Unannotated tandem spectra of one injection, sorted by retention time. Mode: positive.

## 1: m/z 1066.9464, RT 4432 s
1049.246=1.00; 1050.042=0.75; 745.756=0.24; 1048.315=0.21; 767.952=0.11; 717.934=0.10; 765.786=0.09; 681.788=0.09; 1032.225=0.08; 653.566=0.08; 1007.112=0.08; 1009.149=0.07; 719.945=0.06; 1022.227=0.06

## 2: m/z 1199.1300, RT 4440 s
1181.404=1.00; 1182.288=0.94; 1180.652=0.35; 1143.341=0.19; 1164.416=0.15; 1138.287=0.15; 1122.201=0.14; 1153.528=0.14; 978.245=0.11; 1140.140=0.10; 1136.990=0.10; 590.699=0.09; 844.366=0.09; 943.993=0.09

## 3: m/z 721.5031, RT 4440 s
184.072=1.00; 185.077=0.13; 100.112=0.10; 181.082=0.04

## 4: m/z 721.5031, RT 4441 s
703.828=1.00; 661.490=0.78; 703.064=0.43; 704.800=0.22; 184.052=0.21; 676.739=0.20; 578.721=0.18; 533.492=0.15; 664.582=0.14; 665.390=0.13; 686.699=0.12; 687.747=0.11; 663.783=0.09; 405.492=0.08

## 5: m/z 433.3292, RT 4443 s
289.140=1.00; 275.165=0.85; 141.089=0.71; 127.043=0.62; 293.174=0.32; 85.111=0.30; 307.194=0.29; 320.972=0.27; 148.981=0.21; 415.366=0.21; 322.936=0.20; 99.100=0.18; 416.323=0.06; 318.922=0.05

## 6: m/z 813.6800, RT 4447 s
183.974=1.00; 795.808=0.49; 628.666=0.18; 794.988=0.08; 796.736=0.06

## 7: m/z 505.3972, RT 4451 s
487.405=1.00; 488.361=0.24; 460.274=0.15; 497.058=0.12; 469.473=0.12; 445.402=0.12; 447.433=0.09; 459.415=0.08; 416.972=0.07; 281.175=0.06; 461.345=0.06; 463.350=0.06; 195.147=0.05; 429.243=0.05

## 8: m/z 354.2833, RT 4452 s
103.072=1.00; 175.108=0.68; 337.253=0.28

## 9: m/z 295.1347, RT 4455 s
277.174=1.00; 237.019=0.39; 206.980=0.31; 235.047=0.12; 259.243=0.11; 123.031=0.06; 149.067=0.06; 278.210=0.06; 249.134=0.06; 137.062=0.05; 267.250=0.05; 237.996=0.05; 179.153=0.05; 253.126=0.05

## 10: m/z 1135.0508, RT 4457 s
861.915=1.00; 833.905=0.55; 889.948=0.15; 1117.271=0.08; 1116.488=0.06; 862.643=0.05; 1118.177=0.04

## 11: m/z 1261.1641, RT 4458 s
1244.374=1.00; 1231.828=0.23; 1243.480=0.16; 1202.509=0.14; 1245.406=0.13; 1227.339=0.12; 1174.339=0.10; 1200.376=0.07; 1226.506=0.07; 1007.818=0.06; 1216.558=0.05; 1121.785=0.05; 1094.385=0.04; 1247.393=0.04

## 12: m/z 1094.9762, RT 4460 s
1077.249=1.00; 1078.188=0.73; 1076.271=0.23; 773.976=0.21; 1039.730=0.13; 1060.221=0.12; 1034.942=0.12; 1058.547=0.11; 1048.586=0.09; 823.798=0.08; 1063.178=0.08; 968.135=0.07; 1051.651=0.07; 745.707=0.07

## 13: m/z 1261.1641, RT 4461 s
1243.524=1.00; 1242.838=0.61; 1244.448=0.18; 1201.267=0.14; 1218.434=0.14; 1173.392=0.14; 1216.363=0.13; 1120.512=0.12; 1226.362=0.10; 1206.467=0.09; 998.641=0.09; 630.122=0.08; 1179.217=0.08; 1231.260=0.08

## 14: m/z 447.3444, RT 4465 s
289.094=1.00; 141.089=0.72; 307.151=0.33; 99.061=0.15; 148.998=0.06

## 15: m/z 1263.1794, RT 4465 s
1247.260=1.00; 1245.872=0.13; 1091.283=0.07; 1055.152=0.06; 1165.303=0.06; 819.027=0.05; 435.377=0.04; 961.077=0.04; 462.448=0.04

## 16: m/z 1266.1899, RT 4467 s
1249.401=1.00; 1248.573=0.35; 1247.446=0.07; 1206.354=0.07; 1093.100=0.07; 894.998=0.05; 683.813=0.05; 1179.274=0.05; 942.837=0.05; 1011.573=0.04; 1236.107=0.04; 342.331=0.04

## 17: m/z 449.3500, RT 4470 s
290.133=1.00; 291.150=0.90; 141.031=0.78; 142.072=0.65; 431.390=0.59; 289.105=0.36; 309.186=0.35; 99.030=0.24; 308.192=0.19; 143.136=0.15; 432.477=0.14; 307.354=0.11; 100.045=0.11; 389.383=0.10

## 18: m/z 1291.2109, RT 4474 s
1273.501=1.00; 1272.623=0.44; 1231.524=0.33; 1039.714=0.18; 1232.335=0.14; 1247.478=0.11; 1235.312=0.10; 1175.419=0.09; 995.898=0.08; 1274.362=0.08; 1171.223=0.08; 1249.676=0.07; 1161.377=0.07; 1261.485=0.07

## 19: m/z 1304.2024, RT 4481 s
1287.518=1.00; 1245.569=0.25; 1261.909=0.24; 1288.667=0.22; 1286.574=0.21; 1263.308=0.17; 1275.457=0.16; 1217.539=0.16; 1261.178=0.16; 1268.801=0.15; 1259.338=0.12; 1250.648=0.12; 1242.408=0.11; 1255.350=0.09

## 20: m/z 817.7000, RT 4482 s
184.072=1.00; 185.076=0.12; 124.999=0.07; 186.077=0.04

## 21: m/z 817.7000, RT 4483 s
183.999=1.00; 799.854=0.42; 184.994=0.18; 798.889=0.13; 800.759=0.09; 186.055=0.07; 757.674=0.05; 632.575=0.05

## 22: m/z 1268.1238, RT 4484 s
1251.322=1.00; 1209.416=0.35; 1239.064=0.32; 1224.200=0.28; 1217.453=0.27; 1181.229=0.26; 1015.093=0.25; 1214.231=0.25; 1252.362=0.23; 1036.789=0.23; 1164.541=0.22; 1191.010=0.21; 1223.249=0.21; 498.519=0.21

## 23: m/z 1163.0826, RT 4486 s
861.902=1.00; 889.926=0.83; 917.977=0.06; 1145.339=0.04

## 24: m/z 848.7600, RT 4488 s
575.582=1.00; 549.529=0.65; 577.582=0.61; 551.560=0.24; 831.846=0.21; 603.628=0.16

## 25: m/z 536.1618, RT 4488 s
299.060=1.00; 281.050=0.75; 149.044=0.59; 415.035=0.42; 344.975=0.27; 359.026=0.14; 167.055=0.14; 221.083=0.13; 100.112=0.11; 223.062=0.10; 341.017=0.09; 326.964=0.08; 417.855=0.07; 476.868=0.07

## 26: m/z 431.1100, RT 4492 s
320.927=1.00; 237.068=0.92; 318.955=0.54; 413.302=0.32; 343.066=0.24; 208.983=0.12; 370.990=0.07; 412.466=0.07; 210.947=0.07; 385.250=0.06; 341.186=0.06; 414.286=0.05; 342.105=0.05; 321.880=0.04

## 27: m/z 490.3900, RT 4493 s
472.543=1.00; 391.286=0.88; 445.348=0.48; 473.435=0.44; 455.348=0.22; 432.353=0.16; 471.702=0.15; 430.467=0.14; 434.337=0.14; 454.519=0.11; 427.453=0.10; 439.361=0.10; 431.445=0.09; 123.055=0.09

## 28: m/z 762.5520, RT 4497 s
663.475=1.00; 183.985=0.36; 744.738=0.14; 607.467=0.10; 745.904=0.08

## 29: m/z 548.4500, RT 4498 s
530.569=1.00; 531.437=0.45; 449.459=0.31; 448.472=0.17; 490.393=0.17; 305.221=0.14; 529.757=0.14; 488.537=0.13; 306.174=0.12; 503.513=0.11; 512.535=0.11; 475.503=0.10; 418.332=0.09; 472.290=0.08

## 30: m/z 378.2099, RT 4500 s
360.330=1.00; 361.296=0.46; 343.185=0.25; 359.331=0.24; 318.246=0.16; 315.272=0.16; 100.068=0.15; 99.029=0.15; 97.084=0.14; 320.285=0.14; 123.094=0.12; 115.084=0.10; 342.324=0.09; 113.054=0.09

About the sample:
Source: Mus musculus
Acquired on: LTQ Orbitrap Velos
Study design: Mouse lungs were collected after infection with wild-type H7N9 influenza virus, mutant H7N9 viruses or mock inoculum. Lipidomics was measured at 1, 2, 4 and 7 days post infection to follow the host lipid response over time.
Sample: material: lung; method: lipidomics LC-MS/MS positive mode, LTQ Orbitrap Velos; time: 4 days
Dataset: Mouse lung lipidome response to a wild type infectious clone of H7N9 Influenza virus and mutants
